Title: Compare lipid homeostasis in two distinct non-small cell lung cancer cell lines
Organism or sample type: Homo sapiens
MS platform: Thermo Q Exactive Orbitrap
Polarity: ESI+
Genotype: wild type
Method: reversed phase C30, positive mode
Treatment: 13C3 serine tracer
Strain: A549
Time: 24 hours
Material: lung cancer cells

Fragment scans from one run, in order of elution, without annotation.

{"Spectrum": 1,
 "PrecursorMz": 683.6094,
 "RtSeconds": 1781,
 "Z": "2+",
 "moz": [384.3258,647.6348,382.3866,383.3899,100.1120,381.3836,401.3521,105.0698,131.0855,101.1154,365.3596,117.0698,355.3000,117.1384,366.3619,364.3556,145.1010,386.3404,122.0967,201.1637,95.0856,83.0855],
 "intensity": [100,83,76,52,49,37,35,32,22,17,15,15,14,10,10,8,7,6,5,5,5,5]}

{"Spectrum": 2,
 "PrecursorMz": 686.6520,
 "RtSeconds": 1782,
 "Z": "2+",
 "moz": [387.3445,386.3413,105.0698,385.3288,384.3263,402.3557,106.0732,131.0854,404.3716,117.0699,122.0964,401.3516,403.3672,145.1011,356.3014,355.2993,668.6102,132.0887],
 "intensity": [100,92,87,54,36,19,17,17,15,13,12,12,11,8,7,6,4,4]}

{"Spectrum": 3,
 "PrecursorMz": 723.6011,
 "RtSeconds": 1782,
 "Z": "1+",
 "moz": [723.5998,59.0605,59.0492,495.2694,698.0475,303.0986,632.3316,198.9858,242.9295,240.1387,90.0020],
 "intensity": [100,4,2,2,2,2,1,1,1,1,1]}

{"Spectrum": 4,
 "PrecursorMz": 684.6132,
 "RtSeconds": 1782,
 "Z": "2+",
 "moz": [385.3288,384.3257,105.0698,648.6405,382.3860,383.3884,100.1120,402.3551,117.0699,131.0855,401.3546,384.3891,386.3419,356.3000,381.3835,101.1154,145.1011,355.2991,118.0500,106.0733,365.3607,132.0892],
 "intensity": [100,66,57,34,29,29,29,28,27,27,17,15,14,13,12,11,11,11,11,9,9,8]}

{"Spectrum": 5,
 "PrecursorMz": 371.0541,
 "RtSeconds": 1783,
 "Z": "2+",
 "moz": [195.0360,116.9679,129.0546,111.0440,147.0653,101.0597,57.0702,71.0855,268.9497,310.9962],
 "intensity": [100,40,35,20,16,13,8,8,7,5]}

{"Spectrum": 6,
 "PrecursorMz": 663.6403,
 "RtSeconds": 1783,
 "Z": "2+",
 "moz": [381.3835,495.2652,100.1119,439.2029,551.3282,364.3568,645.6254,383.1387,117.1385,57.0700,607.3887,383.3984,327.0764],
 "intensity": [100,71,60,45,27,25,25,20,13,9,7,5,4]}

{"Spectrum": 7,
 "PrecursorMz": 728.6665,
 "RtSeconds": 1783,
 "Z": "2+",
 "moz": [384.3257,105.0698,401.3531,386.3404,131.0854,117.0698,355.2981,145.1012,403.3657,665.5943,647.6396,488.2364,257.6055,291.4054,355.9313,95.0858,124.3861,91.9969,251.9802,75.3358,103.0314,98.6674],
 "intensity": [100,50,46,45,17,16,13,8,8,8,6,6,6,6,5,5,5,5,5,5,5,5]}

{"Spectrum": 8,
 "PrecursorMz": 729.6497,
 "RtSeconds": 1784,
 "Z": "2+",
 "moz": [384.3257,412.3566,105.0698,401.3524,429.3834,386.3402,131.0856,117.0698,145.1014,355.3000,383.3302,385.3277,387.3448,122.0965,693.6254,403.3672,201.1635,367.2994,143.0845,402.3548,173.1329,159.1169],
 "intensity": [100,68,58,45,36,35,32,28,15,14,10,9,9,9,8,8,7,7,6,6,5,5]}

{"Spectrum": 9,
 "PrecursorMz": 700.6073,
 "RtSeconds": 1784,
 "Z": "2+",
 "moz": [105.0696,384.3260,386.3420,385.3295,401.3606,131.0856,383.3123,382.3092,122.0964,417.3433,117.0699,402.3557,664.5849,399.3380,403.3684,355.3010,418.3472,633.0138,485.2523,145.1014,145.3809,106.0726],
 "intensity": [100,55,50,44,31,28,24,18,15,14,14,14,13,10,9,9,8,8,8,7,7,7]}

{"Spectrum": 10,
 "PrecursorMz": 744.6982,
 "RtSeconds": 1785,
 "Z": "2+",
 "moz": [386.3414,384.3252,105.0698,401.3519,403.3671,60.0809,131.0856,59.0605,117.0698,355.2988,122.0960,667.6110,145.1012,382.3105],
 "intensity": [100,61,47,35,26,14,14,11,10,8,7,7,5,4]}

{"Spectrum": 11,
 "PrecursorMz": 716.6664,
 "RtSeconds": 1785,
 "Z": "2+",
 "moz": [386.3413,384.3259,105.0698,401.3517,358.3096,403.3688,131.0856,355.2988,375.3337,117.0698,122.0962,667.6077,60.0808,91.9980,387.3444,59.0606],
 "intensity": [100,70,65,33,27,22,15,9,9,8,7,6,6,5,4,4]}

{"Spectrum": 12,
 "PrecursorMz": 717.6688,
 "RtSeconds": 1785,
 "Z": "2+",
 "moz": [384.3257,105.0698,401.3525,387.3447,417.3467,372.3251,131.0854,382.3088,386.3406,385.3287,399.3385,400.3212,122.0966,117.0698,355.3011,402.3569,145.1009,663.5771,359.3130,403.3657,404.3699,681.5948],
 "intensity": [100,93,37,36,30,30,25,23,23,22,21,19,17,16,14,12,11,10,10,9,9,7]}

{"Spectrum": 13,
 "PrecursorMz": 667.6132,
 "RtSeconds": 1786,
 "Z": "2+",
 "moz": [386.3412,105.0698,100.1120,384.3260,649.6520,384.4018,382.3870,383.3930,385.4041,131.0852,381.3838,117.0697,101.1151,117.1385,355.2980,366.3685,367.3738,122.0964,401.3505,365.3601,403.3682,368.3783],
 "intensity": [100,97,50,47,35,35,32,31,22,20,17,15,13,10,8,8,7,7,6,6,6,6]}

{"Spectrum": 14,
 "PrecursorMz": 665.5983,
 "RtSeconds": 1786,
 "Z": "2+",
 "moz": [100.1119,383.3988,381.3832,647.6439,364.3565,366.3724,117.1384,384.3253,83.0854],
 "intensity": [100,99,99,63,24,24,22,5,5]}

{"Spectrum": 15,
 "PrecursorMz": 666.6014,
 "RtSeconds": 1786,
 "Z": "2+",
 "moz": [100.1120,648.6476,384.4022,382.3865,381.3836,383.3990,117.1386,101.1153,365.3605,367.3765,364.3568,366.3730,83.0855],
 "intensity": [100,76,70,67,53,50,25,18,16,14,12,12,4]}

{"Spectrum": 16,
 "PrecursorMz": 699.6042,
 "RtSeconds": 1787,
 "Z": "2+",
 "moz": [384.3258,105.0698,401.3519,382.3108,399.3364,400.3620,131.0855,117.0697,417.3449,122.0963,355.2981,663.5795,400.3174,681.5873,365.2841,159.1164,367.2985,386.3416,145.1009,183.1168,157.1011,95.0851],
 "intensity": [100,74,40,39,25,25,24,21,18,18,17,12,10,8,7,6,6,6,5,5,4,4]}

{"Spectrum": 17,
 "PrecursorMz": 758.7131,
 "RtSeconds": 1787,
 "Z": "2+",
 "moz": [74.0964,384.3258,414.3735,401.3525,105.0699,58.0652,431.3983,355.2982,386.3404,131.0858,117.0700,122.0960,91.9915,412.3554],
 "intensity": [100,51,39,29,28,11,11,9,9,8,7,5,5,5]}

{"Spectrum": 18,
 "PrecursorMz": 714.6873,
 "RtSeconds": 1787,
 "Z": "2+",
 "moz": [386.3411,105.0698,415.3765,414.3712,384.3257,385.3289,403.3696,131.0852,106.0734,401.3528,122.0965,58.0655,387.3452,402.3546,145.1013,117.0701,355.3000],
 "intensity": [100,84,45,31,28,17,13,11,10,9,9,7,6,6,6,5,4]}

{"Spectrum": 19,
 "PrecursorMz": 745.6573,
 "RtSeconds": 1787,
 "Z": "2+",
 "moz": [384.3258,401.3525,387.3441,105.0698,386.3414,385.3279,665.5960,402.3561,355.2976,131.0854,60.0809,404.3712,117.0698,403.3683,122.0964,145.1011,106.0733,59.0493,367.2986,59.0605],
 "intensity": [100,57,42,40,35,29,21,15,15,14,14,11,9,8,7,6,5,5,5,5]}

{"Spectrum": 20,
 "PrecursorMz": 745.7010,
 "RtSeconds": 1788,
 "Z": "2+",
 "moz": [384.3257,401.3524,387.3450,386.3410,105.0699,385.3300,402.3564,131.0856,60.0810,665.6016,355.2989,404.3724,117.0697,668.6110,145.1011,59.0607,122.0963,106.0734,367.2973,91.9915,403.3693,159.1163],
 "intensity": [100,62,47,42,39,31,17,17,16,14,13,13,11,9,7,7,7,7,5,5,5,4]}

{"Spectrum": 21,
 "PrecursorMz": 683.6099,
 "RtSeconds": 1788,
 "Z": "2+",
 "moz": [384.3253,647.6354,382.3870,383.3899,100.1120,105.0698,381.3834,401.3524,131.0853,365.3603,117.0697,355.2979,101.1153,366.3623,145.1012,364.3585,117.1386,367.2978,83.0855,386.3428,122.0964],
 "intensity": [100,72,67,48,46,32,29,27,19,19,17,16,11,11,8,8,7,6,4,4,4]}

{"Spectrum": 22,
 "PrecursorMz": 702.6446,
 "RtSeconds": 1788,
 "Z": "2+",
 "moz": [385.3288,384.3255,402.3552,105.0698,401.3522,131.0854,117.0698,355.2997,356.3029,666.6013,358.3101,145.1010,106.0733,132.0886,122.0964,368.3012,118.0733,159.1168],
 "intensity": [100,79,45,35,34,23,19,13,12,12,11,10,8,7,6,5,5,4]}

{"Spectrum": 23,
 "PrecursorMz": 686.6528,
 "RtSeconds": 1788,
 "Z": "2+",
 "moz": [387.3446,386.3413,105.0698,385.3287,384.3257,106.0732,131.0855,117.0698,402.3560,404.3712,401.3516,122.0965,403.3682,356.3016,145.1010,355.3000,132.0889],
 "intensity": [100,83,81,50,39,17,17,16,15,13,13,10,10,9,6,6,4]}

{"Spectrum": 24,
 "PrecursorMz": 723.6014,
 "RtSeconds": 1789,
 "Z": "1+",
 "moz": [723.6004,59.0606,59.0492,704.0764,176.0904,229.8358,200.2209,174.0739,190.8082,60.0136],
 "intensity": [100,4,2,2,1,1,1,1,1,1]}

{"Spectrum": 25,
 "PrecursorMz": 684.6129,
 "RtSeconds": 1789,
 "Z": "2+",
 "moz": [385.3287,384.3257,105.0697,648.6365,402.3554,382.3863,383.3892,131.0854,100.1120,386.3409,401.3553,117.0697,355.2996,381.3814,356.3017,145.1012,384.3940,106.0733,101.1152,118.0496,366.3600,368.2997],
 "intensity": [100,77,52,40,34,33,32,32,26,22,20,20,13,13,12,11,11,10,10,9,6,5]}

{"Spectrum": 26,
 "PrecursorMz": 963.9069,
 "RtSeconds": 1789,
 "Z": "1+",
 "moz": [381.3833,645.6284,100.1120,364.3565,117.1383],
 "intensity": [100,84,34,25,5]}

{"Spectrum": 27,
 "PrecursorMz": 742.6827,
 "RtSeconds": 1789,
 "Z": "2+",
 "moz": [58.0653,386.3411,384.3259,105.0698,401.3539,403.3680,74.0963,414.3748,117.0700,97.1012,131.0859,57.8930,498.1546,60.0809,56.6957,89.0503,63.8909,102.7584],
 "intensity": [100,85,67,40,35,18,16,11,11,8,7,7,7,6,6,6,6,6]}

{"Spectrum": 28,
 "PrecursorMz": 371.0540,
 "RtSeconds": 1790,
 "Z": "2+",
 "moz": [195.0359,116.9679,129.0545,111.0441,147.0649,101.0596,71.0856,57.0701,268.9497,329.0068,310.9956],
 "intensity": [100,51,36,24,19,19,12,10,6,6,6]}

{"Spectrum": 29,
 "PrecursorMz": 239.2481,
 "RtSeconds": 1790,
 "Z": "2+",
 "moz": [239.2478,157.1697,116.9678,197.0410,89.0594,117.9709,133.0858,196.0386,130.1590,101.1070,228.2840,195.0365,60.7348,61.5564,53.9681,82.1235,137.8252,103.1547,74.8283,60.3757],
 "intensity": [100,11,5,3,3,2,1,1,1,1,1,1,1,1,1,1,1,1,1,1]}

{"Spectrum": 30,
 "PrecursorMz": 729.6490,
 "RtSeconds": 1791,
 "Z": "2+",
 "moz": [384.3255,412.3569,105.0698,386.3418,401.3528,131.0853,429.3824,117.0698,355.2996,385.3279,403.3668,145.1012,383.3295,122.0963,693.6244,402.3546,215.1788,159.1163,387.3441,173.1312,412.3030,367.2990],
 "intensity": [100,80,78,50,48,42,31,30,19,18,14,14,12,11,10,9,9,8,7,7,6,6]}

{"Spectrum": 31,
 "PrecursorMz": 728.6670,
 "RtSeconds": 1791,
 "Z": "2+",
 "moz": [384.3257,386.3427,105.0699,401.3531,131.0854,355.2989,117.0697,145.1009,665.5924,647.6362,382.3865,60.0807,403.3656,438.1379,122.0963,341.5661,95.0854,218.7385,72.3106,192.3953,190.8206,59.4857],
 "intensity": [100,45,39,37,14,14,10,9,9,8,8,6,6,5,5,5,5,5,4,4,4,4]}

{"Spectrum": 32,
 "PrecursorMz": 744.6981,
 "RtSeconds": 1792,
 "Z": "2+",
 "moz": [386.3411,384.3253,105.0698,401.3519,403.3683,60.0809,131.0856,355.2997,59.0605,117.0697,667.6104,122.0964,145.1015,382.3095],
 "intensity": [100,69,42,32,20,14,11,11,10,8,8,7,5,4]}

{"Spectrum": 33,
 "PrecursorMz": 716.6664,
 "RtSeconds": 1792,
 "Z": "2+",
 "moz": [386.3410,384.3256,105.0698,401.3513,358.3105,403.3662,131.0857,117.0697,122.0959,355.2995,375.3368,387.3439,667.6091,388.3456,145.1012],
 "intensity": [100,67,49,29,23,20,12,11,9,8,6,6,6,5,5]}

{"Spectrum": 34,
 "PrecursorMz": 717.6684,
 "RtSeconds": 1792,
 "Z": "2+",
 "moz": [105.0697,384.3256,401.3518,387.3447,386.3411,417.3464,385.3288,131.0854,372.3248,122.0962,382.3100,399.3371,400.3180,117.0696,355.3005,663.5754,402.3560,145.1011,681.5912,359.3132,358.3105,106.0730],
 "intensity": [100,99,44,40,32,30,27,27,25,25,23,22,21,17,13,12,11,10,9,8,7,7]}

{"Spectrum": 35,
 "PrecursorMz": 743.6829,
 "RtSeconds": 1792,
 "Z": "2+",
 "moz": [59.0606,58.0654,386.3417,387.3441,384.3251,385.3291,105.0698,401.3537,565.7017,404.3685,195.0369,215.4135,74.0963,89.5079,73.1210,119.7281,66.2228,61.0548,64.1351,67.2510,55.0502,52.8286],
 "intensity": [100,34,27,25,23,20,18,10,7,7,7,7,7,6,6,6,6,6,6,5,5,5]}

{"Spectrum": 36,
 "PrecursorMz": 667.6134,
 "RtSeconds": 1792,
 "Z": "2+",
 "moz": [386.3410,105.0698,384.3258,649.6511,100.1120,382.3863,384.4005,383.3928,385.4059,131.0854,117.0697,381.3829,101.1154,355.2986,117.1382,368.3784,367.3723,365.3597,366.3675,401.3509,122.0961,91.9916],
 "intensity": [100,92,47,44,43,29,27,27,21,19,12,12,11,11,10,8,7,7,6,6,6,5]}

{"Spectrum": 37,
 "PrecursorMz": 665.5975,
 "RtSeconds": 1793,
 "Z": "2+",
 "moz": [381.3833,100.1120,383.3989,647.6439,366.3724,364.3566,117.1384,83.0855,384.3254],
 "intensity": [100,99,99,62,25,24,22,5,5]}

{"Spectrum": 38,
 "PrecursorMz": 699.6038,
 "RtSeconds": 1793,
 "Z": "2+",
 "moz": [384.3254,105.0698,401.3522,382.3098,399.3350,400.3633,122.0959,131.0853,117.0698,417.3464,663.5777,400.3164,145.1013,355.2985,95.0854,171.1171,681.5897,120.0805,183.1169,173.1324,81.0701,157.1009],
 "intensity": [100,70,37,29,27,24,18,17,17,15,11,10,10,9,7,6,6,6,5,5,5,5]}

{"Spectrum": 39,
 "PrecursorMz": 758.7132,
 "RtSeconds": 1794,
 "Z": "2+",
 "moz": [74.0964,384.3250,414.3717,105.0698,401.3529,386.3416,58.0653,431.3995,117.0699,131.0856,122.0963,665.5985,355.2953,695.6475,412.3560,555.9103],
 "intensity": [100,60,42,28,26,16,12,8,8,7,5,5,5,4,4,4]}

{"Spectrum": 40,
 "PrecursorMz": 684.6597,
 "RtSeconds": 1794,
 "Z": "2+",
 "moz": [385.3286,384.3257,105.0696,648.6366,383.3891,402.3546,382.3860,131.0854,100.1118,117.0696,401.3514,386.3405,356.3026,384.3912,355.2958,381.3844,145.1014,101.1155,122.0965,118.0500,365.3617,106.0732],
 "intensity": [100,78,57,41,33,32,31,31,26,25,24,23,18,17,15,12,10,9,9,8,8,8]}

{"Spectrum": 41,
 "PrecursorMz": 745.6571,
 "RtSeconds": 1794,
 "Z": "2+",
 "moz": [384.3255,401.3530,105.0698,387.3446,386.3409,385.3287,355.2989,665.5950,131.0850,404.3707,402.3549,60.0809,117.0697,122.0963,403.3682,367.2973,106.0728,668.6155,356.3016,145.1014,59.0605,91.9915],
 "intensity": [100,55,46,41,36,34,16,16,15,13,13,12,10,7,7,6,6,5,5,5,5,4]}

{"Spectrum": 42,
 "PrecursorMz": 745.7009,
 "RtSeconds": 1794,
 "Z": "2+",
 "moz": [384.3256,401.3526,386.3414,387.3442,105.0699,385.3285,665.5957,402.3564,131.0855,60.0809,117.0700,355.2980,404.3688,403.3670,122.0965,106.0729,145.1007,59.0493,668.6249,59.0604,95.0855],
 "intensity": [100,60,43,43,42,33,20,17,15,14,12,12,11,8,7,6,6,5,5,4,4]}

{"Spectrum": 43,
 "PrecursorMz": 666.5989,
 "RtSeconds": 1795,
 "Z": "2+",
 "moz": [100.1119,648.6469,382.3865,384.4020,383.3985,381.3833,117.1385,365.3606,101.1153,367.3770,366.3719,364.3567],
 "intensity": [100,79,68,66,46,45,17,15,15,14,12,10]}

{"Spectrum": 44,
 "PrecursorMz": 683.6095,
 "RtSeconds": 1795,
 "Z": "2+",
 "moz": [384.3253,647.6349,382.3865,383.3900,100.1120,401.3521,381.3830,105.0697,131.0854,365.3597,355.2997,117.0696,101.1153,366.3627,364.3570,145.1007,117.1384,386.3418],
 "intensity": [100,77,51,41,39,36,25,25,15,14,13,12,10,9,8,8,5,5]}

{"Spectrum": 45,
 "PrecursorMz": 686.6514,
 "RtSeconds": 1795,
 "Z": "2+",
 "moz": [387.3444,386.3411,105.0698,385.3285,384.3256,106.0730,402.3551,403.3681,404.3716,401.3511,117.0697,131.0856,122.0963,145.1012,356.3019,355.2989,668.6100,368.3029],
 "intensity": [100,83,73,50,38,16,15,14,13,13,10,10,10,6,6,6,6,5]}

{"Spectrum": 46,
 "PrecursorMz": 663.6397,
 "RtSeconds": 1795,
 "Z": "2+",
 "moz": [381.3834,495.2656,100.1120,439.2028,645.6287,551.3281,364.3570,383.1393,117.1387,57.0700,607.3972,315.6912,383.3996,174.3994,586.1647,129.8861,201.6749],
 "intensity": [100,74,57,44,34,33,23,15,11,8,7,5,5,4,4,4,4]}

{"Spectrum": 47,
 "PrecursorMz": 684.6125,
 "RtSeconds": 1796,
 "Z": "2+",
 "moz": [385.3294,384.3259,105.0698,648.6376,383.3898,402.3561,131.0854,382.3865,117.0696,100.1120,401.3527,386.3415,384.3925,118.0498,355.2981,145.1012,356.3029,106.0733,101.1154,381.3818,132.0889,117.1386],
 "intensity": [100,84,61,45,38,34,34,33,26,25,23,19,15,14,13,12,11,10,10,10,10,9]}

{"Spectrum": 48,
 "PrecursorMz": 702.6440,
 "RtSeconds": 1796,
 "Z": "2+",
 "moz": [385.3288,384.3255,402.3553,105.0698,401.3519,131.0854,117.0699,666.5981,356.3017,355.2982,145.1008,358.3102,132.0887,118.0730,106.0732,368.3025,122.0963,146.1046],
 "intensity": [100,76,45,34,33,22,19,12,11,10,9,8,7,5,5,5,4,4]}

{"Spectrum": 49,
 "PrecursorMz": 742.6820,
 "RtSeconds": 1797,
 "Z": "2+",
 "moz": [386.3415,58.0653,384.3251,105.0699,401.3504,403.3671,74.0964,131.0854,117.0696,414.3714,355.2988,667.5937,233.7253,612.4049,272.3321,103.1949,128.1306,292.4319,271.7791,73.8366,89.2524,86.5608],
 "intensity": [100,85,76,52,42,24,20,14,11,10,9,8,8,8,7,7,7,7,6,6,6,6]}

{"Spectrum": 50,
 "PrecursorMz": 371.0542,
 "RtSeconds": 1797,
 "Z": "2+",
 "moz": [195.0360,116.9679,129.0545,111.0440,101.0596,147.0653,71.0854,268.9502,57.0701,184.8565,310.9955,329.0073],
 "intensity": [100,46,32,21,20,15,11,7,7,6,4,4]}

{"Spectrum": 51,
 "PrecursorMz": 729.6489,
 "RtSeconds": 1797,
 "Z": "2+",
 "moz": [384.3255,412.3569,105.0697,401.3519,386.3411,131.0854,429.3836,117.0696,385.3295,355.3006,403.3672,383.3290,402.3557,145.1012,693.6281,122.0965,387.3449,143.0852,173.1321,95.0856,120.0808],
 "intensity": [100,65,50,44,39,32,28,25,18,14,11,8,7,7,7,6,6,5,5,4,4]}

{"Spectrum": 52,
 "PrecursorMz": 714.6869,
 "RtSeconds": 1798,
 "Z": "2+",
 "moz": [386.3409,105.0698,415.3766,414.3731,384.3261,385.3293,403.3678,122.0961,106.0732,131.0856,58.0653,401.3515,91.9915,432.4029,402.3548,358.3109,117.0701],
 "intensity": [100,65,33,30,24,21,16,8,7,7,7,6,5,5,5,4,4]}

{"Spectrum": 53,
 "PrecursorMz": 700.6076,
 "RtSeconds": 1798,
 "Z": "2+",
 "moz": [105.0698,384.3254,385.3299,386.3418,401.3551,117.0696,382.3091,402.3542,131.0854,399.3358,355.3003,122.0963,383.3124,664.5860,403.3684,418.3485,400.3558,400.3219,106.0725,95.0858,145.1010,169.1001],
 "intensity": [100,89,75,57,34,27,24,23,22,20,20,20,17,16,13,12,12,11,11,10,10,10]}

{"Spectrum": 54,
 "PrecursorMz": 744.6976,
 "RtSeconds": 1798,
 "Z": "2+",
 "moz": [386.3412,384.3255,105.0698,401.3520,403.3672,60.0809,131.0854,355.2975,59.0606,117.0696,667.6080,122.0966,145.1010],
 "intensity": [100,65,52,29,22,15,11,10,10,9,8,7,5]}

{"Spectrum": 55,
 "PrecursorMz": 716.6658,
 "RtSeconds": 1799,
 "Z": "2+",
 "moz": [386.3410,384.3253,105.0697,401.3521,358.3100,403.3673,131.0853,355.2971,122.0960,117.0697,375.3351,387.3429,667.6060],
 "intensity": [100,72,53,33,25,18,14,10,9,9,8,6,6]}

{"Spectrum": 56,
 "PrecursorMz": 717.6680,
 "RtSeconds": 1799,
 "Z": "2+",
 "moz": [384.3256,105.0698,401.3520,387.3448,417.3464,372.3267,131.0855,382.3090,385.3292,386.3414,399.3372,355.2995,122.0964,400.3203,117.0697,402.3552,145.1008,359.3132,120.0805,681.5908,663.5825,81.0698],
 "intensity": [100,96,39,35,29,26,26,24,23,23,20,19,17,16,16,13,10,10,9,8,8,8]}

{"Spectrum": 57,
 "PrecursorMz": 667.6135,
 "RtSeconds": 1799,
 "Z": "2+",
 "moz": [386.3408,105.0697,100.1120,384.3258,649.6508,384.4007,382.3854,383.3935,385.4050,367.3742,131.0855,381.3825,117.0696,101.1152,117.1386,355.2983,122.0962,366.3670,145.1012,365.3596,403.3696,401.3500],
 "intensity": [100,91,51,50,41,32,30,24,17,13,13,13,13,13,11,8,8,8,8,7,7,7]}

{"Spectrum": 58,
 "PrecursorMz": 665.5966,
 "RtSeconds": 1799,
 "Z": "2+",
 "moz": [100.1119,383.3988,381.3833,647.6439,366.3725,364.3566,117.1385,83.0854,384.3257],
 "intensity": [100,99,95,63,25,23,20,5,4]}

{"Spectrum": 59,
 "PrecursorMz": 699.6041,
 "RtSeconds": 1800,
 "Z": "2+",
 "moz": [384.3257,105.0698,401.3526,382.3104,399.3376,131.0854,122.0964,417.3449,117.0698,400.3571,400.3179,355.3001,143.0853,663.5795,145.1011,81.0699,157.1006,120.0806,183.1170,171.1165,353.2845,468.2534],
 "intensity": [100,93,40,35,25,24,20,17,16,15,13,12,10,10,8,8,7,7,6,6,6,5]}

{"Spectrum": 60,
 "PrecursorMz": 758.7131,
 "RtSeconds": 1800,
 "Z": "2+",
 "moz": [74.0964,384.3255,414.3731,401.3517,105.0697,386.3417,58.0653,431.3982,131.0855,355.3003,403.3672,117.0697],
 "intensity": [100,57,46,32,23,16,11,8,7,6,5,5]}
